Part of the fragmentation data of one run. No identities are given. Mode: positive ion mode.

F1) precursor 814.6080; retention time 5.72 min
184.0733,123
755.4645,31
756.5522,1000
814.5973,204

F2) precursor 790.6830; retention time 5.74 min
184.0732,395
703.5737,1000
781.5529,37
782.5524,48

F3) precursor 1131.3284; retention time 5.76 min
184.0716,450
543.4832,149
703.5748,910
703.5974,291
704.5718,510
725.5565,998
726.5498,512
726.5692,339
756.5430,176
778.5231,191
781.5347,185
802.5406,233
803.5167,182
1131.3314,1000

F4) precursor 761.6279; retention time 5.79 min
184.0741,242
703.5754,1000
761.6230,217

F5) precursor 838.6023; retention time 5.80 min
184.0736,122
780.5532,1000
838.6085,205

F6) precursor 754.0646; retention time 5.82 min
184.0733,502
542.4928,162
621.4849,144
666.4816,296
703.5738,683
704.5784,90
707.5433,50
725.5556,1000
726.5605,97
745.4749,150
754.0607,185

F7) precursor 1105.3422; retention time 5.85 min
184.0737,186
542.4899,65
666.4850,132
703.5764,996
704.5887,40
705.5818,37
725.5522,1000
726.5578,138
728.5222,31
782.5687,316
783.5897,33
804.5435,276
805.5658,36
1105.3409,561

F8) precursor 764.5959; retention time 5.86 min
184.0725,196
623.5010,47
706.5364,1000

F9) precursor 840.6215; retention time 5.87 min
184.0739,117
782.5697,1000
840.6213,214

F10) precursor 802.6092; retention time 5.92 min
184.0729,333
219.1743,1000
220.1775,423
619.4669,65
743.4642,66
744.5520,754
785.5263,218

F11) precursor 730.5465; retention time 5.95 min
86.0991,35
125.0011,95
184.0736,1000
185.0761,450
712.5821,176
728.2645,61

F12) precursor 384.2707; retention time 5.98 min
88.1140,281
95.0857,159
102.1338,220
162.9390,402
162.9499,467
193.0822,151
222.0260,568
255.1236,1000
262.2517,705
264.2741,89
288.9330,370
349.1957,407
367.1998,104
375.2719,791

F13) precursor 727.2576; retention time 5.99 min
59.0631,39
522.5144,50
544.5057,542
586.4921,115
668.4982,1000

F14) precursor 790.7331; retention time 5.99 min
184.0739,146
369.3521,98
404.3906,32
732.5542,1000

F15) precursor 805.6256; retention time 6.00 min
146.9828,24
184.0736,376
414.2710,13
600.5093,22
621.4827,37
622.4887,215
732.5535,52
745.4825,33
746.4788,250
769.4678,13
782.5663,102
805.6160,1000

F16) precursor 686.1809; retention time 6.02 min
207.0320,59
223.0642,138
266.9979,131
281.0511,308
297.0829,110
341.0184,54
355.0705,982
371.1016,729
373.0839,80
429.0887,125
686.1819,1000

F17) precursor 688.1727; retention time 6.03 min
223.0647,68
266.9973,48
281.0510,131
282.0526,56
283.0487,97
297.0846,55
355.0715,319
356.0706,160
357.0688,389
371.1026,211
372.1013,129
373.0994,264
431.0889,74
688.1812,1000

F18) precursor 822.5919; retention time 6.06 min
184.0738,141
185.0782,7
603.5235,12
603.5493,6
627.5363,10
735.5667,20
740.5726,11
763.4337,9
763.4848,11
764.5608,191
807.5821,9
816.5591,16
819.9601,8
822.5932,1000

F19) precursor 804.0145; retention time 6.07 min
184.0729,775
185.0766,102
621.4888,133
745.4793,163
780.5428,30
782.5679,746
783.5720,1000
784.5765,487

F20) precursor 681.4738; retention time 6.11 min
117.0734,10
119.0856,207
133.0788,11
279.1071,47
509.1780,35
621.3114,31
664.4421,16
681.4760,1000

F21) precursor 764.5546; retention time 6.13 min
184.0731,103
623.5026,464
764.5469,1000

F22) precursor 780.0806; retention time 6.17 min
184.0732,430
185.0746,55
575.5009,37
597.4874,150
721.4764,228
758.5685,669
759.5731,1000
760.5722,510

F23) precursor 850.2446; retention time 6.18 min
223.0628,109
266.9978,105
281.0517,175
297.0759,67
341.0108,120
355.0661,465
371.0883,79
371.1076,302
429.0933,154
445.1159,261
503.1075,77
577.1262,124
815.1954,331
850.2487,1000

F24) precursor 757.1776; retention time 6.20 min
124.9984,36
184.0738,1000
185.0744,78
496.3444,37
575.4995,52
733.5562,49

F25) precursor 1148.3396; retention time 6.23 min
184.0728,57
597.4823,42
721.4750,74
758.5662,729
759.5741,71
780.5490,1000
781.5577,83
1148.3384,233

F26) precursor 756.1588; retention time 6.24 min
124.9977,37
184.0737,1000
185.0768,121
731.6197,43
753.5674,33

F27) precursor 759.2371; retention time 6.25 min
125.0004,61
184.0733,1000
185.0762,276
757.1461,63

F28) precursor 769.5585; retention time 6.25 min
184.0733,702
185.0761,58
580.5349,47
597.4803,121
600.5031,41
710.4867,40
721.4813,142
758.5667,1000
759.5765,147
760.5886,31

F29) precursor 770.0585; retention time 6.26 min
184.0733,1000
185.0791,77
576.5151,36
597.4819,141
598.4882,111
686.9932,39
721.4504,41
721.4775,63
722.4657,56
722.4966,71
727.4725,34
758.5651,897
759.5734,905
770.0532,231

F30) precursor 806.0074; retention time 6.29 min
146.9812,48
184.0727,919
185.0757,52
601.5212,122
623.5005,445
747.4926,607
784.5840,633
785.5858,1000
786.5900,419
804.0120,39

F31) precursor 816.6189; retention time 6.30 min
184.0730,312
630.5549,30
631.5552,96
758.5641,1000
808.5866,60

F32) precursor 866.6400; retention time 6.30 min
184.0730,130
605.5472,44
606.5515,211
808.5850,1000
866.6310,254

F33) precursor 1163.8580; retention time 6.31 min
184.0713,85
758.5598,570
759.5345,37
759.5801,236
784.5865,1000
785.5895,496
786.5842,91
808.5788,32
1163.8593,94

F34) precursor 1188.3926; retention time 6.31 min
184.0726,97
747.4805,60
748.4885,46
784.5801,1000
785.5839,406
786.5899,110
806.5635,468
807.5640,462
808.5773,478
809.5870,99

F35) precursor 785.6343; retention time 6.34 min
86.0983,39
124.9999,100
184.0726,1000
184.9611,32
185.0751,412
783.0818,157

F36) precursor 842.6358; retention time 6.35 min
184.0737,134
784.5838,1000
842.6320,290

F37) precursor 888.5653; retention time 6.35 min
262.2560,27
623.4933,35
623.5163,49
628.5969,41
746.5463,52
747.4911,179
784.5760,26
786.5909,99
787.6002,46
790.6465,80
806.5590,698
870.5751,35
888.5711,1000

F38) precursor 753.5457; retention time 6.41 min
570.5229,547
579.5367,96
580.5300,178
581.5386,850
694.5121,1000

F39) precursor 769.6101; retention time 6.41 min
184.0735,61
579.5342,112
580.5374,1000
752.5513,85

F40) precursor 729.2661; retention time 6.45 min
184.0747,1000
588.5034,74

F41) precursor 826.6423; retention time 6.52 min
184.0736,142
768.5873,1000

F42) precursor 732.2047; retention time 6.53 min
184.0738,1000
185.0773,136
714.6025,37

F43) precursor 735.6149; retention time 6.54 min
125.0005,49
184.0736,1000
185.0767,344
733.2228,58

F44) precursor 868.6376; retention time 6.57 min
184.0735,117
768.5888,77
810.6012,1000
868.6498,281

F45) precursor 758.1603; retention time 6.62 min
184.0740,1000
185.0768,72

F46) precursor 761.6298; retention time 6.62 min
86.0986,44
125.0007,101
184.0729,1000
184.8574,39
184.9625,54
185.0753,372
496.3399,31
497.3428,42
759.1587,167

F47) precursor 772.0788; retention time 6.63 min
146.9831,34
184.0739,882
185.0770,89
504.3414,31
577.5299,36
599.5026,82
600.5034,84
723.4968,187
724.4913,126
760.5850,1000
761.5863,935
762.5975,50
772.0755,242

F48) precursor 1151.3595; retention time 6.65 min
184.0735,75
599.4976,42
723.4925,71
760.5834,847
761.5861,116
782.5631,1000
783.5732,111
1151.3566,302

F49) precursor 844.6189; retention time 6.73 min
184.0733,149
786.5990,1000

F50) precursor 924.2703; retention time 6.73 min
223.0634,26
266.9973,30
281.0522,55
297.0789,19
341.0163,85
355.0699,241
371.1017,216
429.0894,180
445.1169,145
503.1048,35
519.1372,37
577.1174,14
889.2308,89
924.2622,1000

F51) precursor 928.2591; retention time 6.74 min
184.0741,55
357.0622,57
371.1080,83
372.0978,63
373.1044,109
431.0868,135
447.1243,44
448.1289,69
449.1118,46
786.5931,231
786.6214,89
893.2260,114
893.2559,39
928.2609,1000

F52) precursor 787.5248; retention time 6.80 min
86.0987,42
125.0009,95
184.0732,1000
184.9621,43
185.0756,375
525.3742,41
785.0909,172

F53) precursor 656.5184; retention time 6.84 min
201.1652,45
267.2120,61
281.0146,36
285.2214,60
309.0465,110
335.2591,120
337.2738,621
359.2564,122
591.3700,105
621.4204,51
621.4861,259
639.4498,37
639.4946,283
656.5220,1000

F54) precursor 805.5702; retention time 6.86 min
184.0730,106
185.0773,23
186.0759,8
502.3300,64
506.3587,55
603.5344,21
620.5708,15
622.5120,8
663.4404,29
718.5802,37
746.5193,62
765.4770,13
786.5887,15
805.5760,1000

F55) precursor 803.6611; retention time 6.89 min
184.0737,260
185.0783,10
387.2882,8
413.2659,18
451.3373,8
720.5884,14
743.5638,11
744.5849,20
745.5916,267
774.5951,8
785.6564,15
796.5854,10
803.6572,1000

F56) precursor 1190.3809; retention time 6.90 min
184.0708,134
749.5010,79
760.5733,77
774.5721,80
782.5593,63
786.5969,1000
787.6026,305
788.6124,123
796.5755,160
808.5830,750
809.5606,105
810.5936,130
812.5977,116
834.5844,115

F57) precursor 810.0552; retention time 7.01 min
184.0733,1000
626.5093,51
750.5099,70
807.5701,34

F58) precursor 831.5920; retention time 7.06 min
184.0731,237
185.0738,42
467.3548,28
648.5609,34
744.5953,50
772.5417,96
772.6099,65
772.6468,23
773.6232,726
816.5991,37
831.6002,1000

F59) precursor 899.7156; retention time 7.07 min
184.0732,107
812.6166,1000
817.5930,57

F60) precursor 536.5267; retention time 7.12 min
252.2696,20
253.2722,27
254.2769,18
264.2688,154
265.2728,294
266.2752,154
271.2845,10
282.2822,25
283.2817,36
284.2849,33
518.5187,71
536.5316,1000

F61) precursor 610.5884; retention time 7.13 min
59.0632,155
264.2634,22
264.2787,13
311.2627,20
312.2715,23
313.2676,10
337.2631,13
338.2740,22
339.2788,24
369.3530,32
534.5247,26
552.5251,24
575.4950,101
610.5859,1000

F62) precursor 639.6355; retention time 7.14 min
88.1134,421
264.2783,32
283.2654,14
284.2663,20
504.5163,23
534.5235,154
552.5384,74
552.5541,21
622.3154,67
639.6362,1000

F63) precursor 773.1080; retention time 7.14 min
125.0010,43
184.0736,1000
185.0763,57
510.3876,40
630.5428,33
723.5289,48
762.5980,50
764.6129,65
770.1517,50

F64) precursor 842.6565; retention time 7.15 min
184.0726,142
782.6266,15
783.5295,22
784.5921,21
786.5945,436
842.6520,1000

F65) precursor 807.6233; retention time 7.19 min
184.0734,10
579.5342,39
624.5673,147
720.5536,28
748.5575,210
807.6323,1000

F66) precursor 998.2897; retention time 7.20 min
223.0647,12
267.0006,24
281.0517,61
297.0839,13
341.0190,70
355.0706,207
371.1014,199
415.0376,13
429.0872,163
445.1198,128
503.1076,78
519.1387,26
963.2503,114
998.2870,1000

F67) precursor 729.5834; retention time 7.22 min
307.2969,53
308.3020,46
337.2737,942
338.2774,1000
339.2892,81
340.2929,86
391.2793,48
392.2917,541
393.2953,511
460.2824,59
461.2860,65
587.5375,43
588.5424,576
711.5492,80

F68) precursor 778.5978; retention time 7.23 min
307.2991,35
361.2734,211
387.2899,1000
389.3042,93
390.2767,40
392.2930,426
418.3066,152
510.2979,67
579.5347,35
637.5541,600
760.5626,48

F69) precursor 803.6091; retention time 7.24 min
184.0730,107
225.0984,28
385.2753,56
386.2788,47
418.3081,29
419.3073,23
579.5331,716
662.5599,28
788.6158,79
803.6130,1000

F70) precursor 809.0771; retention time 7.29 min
184.0738,285
580.5295,105
624.5681,237
625.5717,634
627.5237,109
650.5883,68
748.5585,281
749.5621,1000
750.5726,125
751.5488,60
774.5756,122
783.6207,166
784.5887,246
784.6427,158

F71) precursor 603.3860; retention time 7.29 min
88.1127,1000
370.3549,109

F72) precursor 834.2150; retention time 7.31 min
223.0644,32
266.9990,34
281.0513,78
297.0822,31
341.0189,53
355.0692,275
371.1017,320
429.0877,109
445.1208,123
650.5842,50
651.5841,71
774.5776,66
775.5767,130
834.2168,1000

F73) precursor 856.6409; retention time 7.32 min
184.0736,155
219.1735,17
220.1778,13
797.6292,10
798.6329,335
848.6578,13
856.6398,1000

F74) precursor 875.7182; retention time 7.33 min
184.0739,399
185.0770,44
788.6166,1000
816.6455,75
817.6452,560

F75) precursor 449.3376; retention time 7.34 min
59.0633,762
418.0058,27
419.3091,201
449.3385,1000

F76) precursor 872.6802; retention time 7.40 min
184.0730,125
814.6303,1000

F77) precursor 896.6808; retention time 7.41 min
184.0736,80
713.5876,48
837.5761,161
838.6295,1000

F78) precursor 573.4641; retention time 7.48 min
59.0630,276
285.2451,25
299.2592,22
300.2710,29
313.2766,22
313.2914,13
314.2781,44
328.2871,14
522.3113,17
538.4707,35
538.4884,109
550.6240,29
550.6336,111
573.4686,1000

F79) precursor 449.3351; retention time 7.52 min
59.0627,683
162.9488,82
222.0249,21
262.2538,66
366.2051,28
410.3129,98
419.3111,612
419.8134,38
449.3370,1000

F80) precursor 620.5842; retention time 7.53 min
133.0890,45
151.0941,32
177.1095,17
233.1967,30
359.3119,86
525.2263,113
555.2723,46
602.5660,129
602.5922,105
603.4069,48
603.4380,16
603.4901,48
603.5681,64
620.5787,1000

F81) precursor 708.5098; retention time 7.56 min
439.2039,48
495.2654,220
551.3281,286
607.3893,428
663.4532,843
667.2332,33
708.5114,1000

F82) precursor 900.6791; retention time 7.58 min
184.0732,119
602.3606,11
813.6853,330
842.6522,46
900.6783,1000

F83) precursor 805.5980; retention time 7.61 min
143.1541,491
184.0731,232
336.3260,67
385.2750,1000
386.2762,945
420.3207,496
421.3273,591
641.6247,82
643.6319,194
663.5746,75
664.5745,454
774.6313,75
787.5657,127
787.6650,169

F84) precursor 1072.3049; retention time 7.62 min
267.0005,14
281.0518,44
297.0815,10
341.0195,41
355.0701,159
371.1011,153
415.0339,10
429.0880,101
445.1191,109
503.1055,50
519.1367,21
577.1208,16
1037.2683,107
1072.3049,1000

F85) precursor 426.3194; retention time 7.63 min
118.9219,7
136.9319,18
162.9478,135
166.0578,8
184.0719,6
222.0177,51
264.2696,120
285.1925,25
294.1953,15
307.2018,15
404.3308,9
411.3039,13
417.3130,192
426.3177,1000

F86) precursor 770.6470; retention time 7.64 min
184.0728,89
236.2372,115
250.2510,93
572.5780,105
590.5817,354
608.5939,71
629.5323,31
752.6359,1000
770.6429,644

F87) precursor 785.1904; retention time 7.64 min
184.0713,1000
644.5907,165
760.5649,747

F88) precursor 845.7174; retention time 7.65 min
184.0737,179
787.6666,1000
845.7147,227

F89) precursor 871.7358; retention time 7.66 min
184.0736,178
813.6805,1000
871.7333,136

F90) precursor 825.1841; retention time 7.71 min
184.0736,1000
185.0758,64
766.5460,53
813.6843,83
814.6843,73

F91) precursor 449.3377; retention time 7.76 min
59.0642,611
409.8265,31
419.3147,63
419.3380,63
449.3375,1000

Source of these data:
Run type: pooled QC
Method: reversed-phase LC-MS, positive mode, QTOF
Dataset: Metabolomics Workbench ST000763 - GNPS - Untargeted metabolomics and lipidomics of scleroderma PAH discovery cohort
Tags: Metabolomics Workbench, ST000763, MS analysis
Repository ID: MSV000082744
